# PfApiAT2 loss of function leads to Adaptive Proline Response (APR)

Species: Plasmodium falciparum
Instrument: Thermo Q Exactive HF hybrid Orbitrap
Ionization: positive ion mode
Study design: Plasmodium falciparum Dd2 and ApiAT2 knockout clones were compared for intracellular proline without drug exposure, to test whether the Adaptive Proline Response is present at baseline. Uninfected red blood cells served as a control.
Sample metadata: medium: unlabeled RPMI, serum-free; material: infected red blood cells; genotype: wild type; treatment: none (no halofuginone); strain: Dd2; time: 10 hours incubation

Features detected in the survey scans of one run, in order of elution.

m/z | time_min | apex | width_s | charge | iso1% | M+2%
718.473 | 13.97 | 5.1e5 | 3 | - | - | -
754.999 | 13.97 | 4.4e5 | 4 | - | - | -
794.785 | 13.97 | 4.3e5 | 2 | - | - | -
718.568 | 13.97 | 3.7e5 | 2 | - | - | -
753.401 | 13.97 | 2.8e5 | 4 | - | - | -
720.760 | 13.97 | 2.7e5 | 3 | - | - | -
754.048 | 13.97 | 2.7e5 | 3 | - | - | -
723.045 | 13.97 | 2.5e5 | 4 | - | - | -
688.409 | 13.97 | 1.5e6 | 6 | 1 | 16 | -
753.446 | 13.97 | 7.5e5 | 1 | 1 | 73 | 40
794.117 | 13.97 | 6.7e5 | 3 | - | - | -
798.155 | 13.97 | 6.1e5 | 5 | - | - | -
796.473 | 13.97 | 5.0e5 | 4 | - | - | -
719.142 | 13.97 | 4.2e5 | 2 | - | - | -
795.525 | 13.97 | 4.1e5 | 2 | 1 | 79 | -
798.473 | 13.97 | 3.7e5 | 7 | - | - | -
687.816 | 13.97 | 3.4e5 | 4 | - | - | -
791.420 | 13.97 | 3.0e5 | 4 | - | - | -
721.048 | 13.98 | 1.3e6 | 1 | - | - | -
796.315 | 13.98 | 8.3e5 | 4 | - | - | -
688.271 | 13.98 | 6.5e5 | 1 | - | - | -
797.578 | 13.98 | 4.5e5 | 5 | - | - | -
754.248 | 13.98 | 4.3e5 | 2 | - | - | -
797.682 | 13.98 | 3.3e5 | 2 | - | - | -
759.196 | 13.98 | 3.3e5 | 4 | - | - | -
719.333 | 13.98 | 3.2e5 | 8 | - | - | -
753.695 | 13.98 | 2.4e5 | 2 | - | - | -
688.728 | 13.98 | 1.2e6 | 1 | - | - | -
688.364 | 13.98 | 8.7e5 | 3 | - | - | -
755.047 | 13.98 | 5.7e5 | 4 | - | - | -
720.997 | 13.98 | 5.2e5 | 2 | - | - | -
798.053 | 13.98 | 5.0e5 | 1 | - | - | -
796.369 | 13.98 | 4.9e5 | 4 | - | - | -
755.297 | 13.98 | 4.9e5 | 2 | - | - | -
631.419 | 13.98 | 4.2e5 | 3 | - | - | -
631.293 | 13.98 | 3.7e5 | 5 | - | - | -
723.426 | 13.98 | 3.4e5 | 1 | - | - | -
795.629 | 13.98 | 2.6e5 | 2 | - | - | -
757.648 | 13.99 | 6.8e5 | 3 | - | - | -
794.049 | 13.99 | 5.4e5 | 3 | - | - | -
793.891 | 13.99 | 4.6e5 | 4 | - | - | -
718.377 | 13.99 | 4.0e5 | 3 | - | - | -
718.664 | 13.99 | 3.0e5 | 2 | - | - | -
688.591 | 13.99 | 1.7e6 | 4 | - | - | -
756.594 | 13.99 | 6.9e5 | 2 | - | - | -
720.285 | 13.99 | 5.0e5 | 3 | 3 | 97 | -
687.770 | 13.99 | 4.4e5 | 3 | - | - | -
687.590 | 13.99 | 3.6e5 | 2 | - | - | -
759.448 | 13.99 | 3.2e5 | 3 | - | - | -
792.574 | 13.99 | 2.7e5 | 4 | - | - | -
794.417 | 14.00 | 9.6e5 | 2 | - | - | -
756.349 | 14.00 | 8.5e5 | 3 | - | - | -
658.567 | 14.00 | 8.3e5 | 6 | - | - | -
658.741 | 14.00 | 7.9e5 | 2 | - | - | -
722.195 | 14.00 | 7.7e5 | 3 | - | - | -
758.199 | 14.00 | 4.6e5 | 2 | - | - | -
794.897 | 14.00 | 4.0e5 | 2 | - | - | -
798.578 | 14.00 | 3.9e5 | 6 | - | - | -
755.401 | 14.00 | 2.8e5 | 2 | - | - | -
718.856 | 14.00 | 2.8e5 | 3 | 3 | 125 | -
718.282 | 14.00 | 2.7e5 | 3 | - | - | -
687.956 | 14.00 | 2.7e5 | 2 | - | - | -
793.521 | 14.00 | 2.6e5 | 3 | - | - | -
686.496 | 14.00 | 2.6e5 | 2 | - | - | -
688.499 | 14.00 | 1.8e6 | 7 | - | - | -
794.468 | 14.00 | 8.5e5 | 5 | - | - | -
688.318 | 14.00 | 7.6e5 | 3 | 2 | 101 | -
631.167 | 14.00 | 5.3e5 | 4 | - | - | -
722.427 | 14.00 | 5.2e5 | 6 | - | - | -
631.334 | 14.00 | 4.6e5 | 2 | - | - | -
719.143 | 14.00 | 4.2e5 | 5 | - | - | -
753.593 | 14.00 | 3.7e5 | 2 | - | - | -
795.572 | 14.00 | 2.6e5 | 4 | - | - | -
796.788 | 14.01 | 8.9e5 | 1 | - | - | -
658.697 | 14.01 | 7.1e5 | 2 | - | - | -
756.300 | 14.01 | 4.7e5 | 5 | - | - | -
658.436 | 14.01 | 4.5e5 | 2 | - | - | -
722.238 | 14.01 | 4.4e5 | 3 | - | - | -
722.287 | 14.01 | 4.3e5 | 4 | - | - | -
719.047 | 14.01 | 4.3e5 | 2 | - | - | -
631.209 | 14.01 | 4.0e5 | 4 | - | - | -
721.762 | 14.01 | 3.4e5 | 2 | - | - | -
797.421 | 14.01 | 1.5e6 | 2 | - | - | -
797.527 | 14.01 | 7.3e5 | 1 | 1 | 39 | -
794.679 | 14.01 | 5.9e5 | 3 | - | - | -
755.650 | 14.01 | 5.6e5 | 1 | - | - | -
687.726 | 14.01 | 3.4e5 | 2 | - | - | -
799.048 | 14.01 | 2.8e5 | 5 | - | - | -
717.904 | 14.01 | 2.7e5 | 2 | - | - | -
792.519 | 14.01 | 2.7e5 | 2 | - | - | -
794.215 | 14.02 | 9.8e5 | 3 | - | - | -
794.572 | 14.02 | 6.2e5 | 3 | - | - | -
753.746 | 14.02 | 3.3e5 | 2 | - | - | -
799.258 | 14.02 | 2.9e5 | 2 | - | - | -
687.499 | 14.02 | 2.8e5 | 1 | - | - | -
685.452 | 14.02 | 2.8e5 | 2 | - | - | -
796.262 | 14.02 | 8.8e5 | 4 | - | - | -
720.666 | 14.02 | 4.2e5 | 2 | - | - | -
754.397 | 14.02 | 3.5e5 | 4 | - | - | -
686.591 | 14.02 | 3.1e5 | 3 | - | - | -
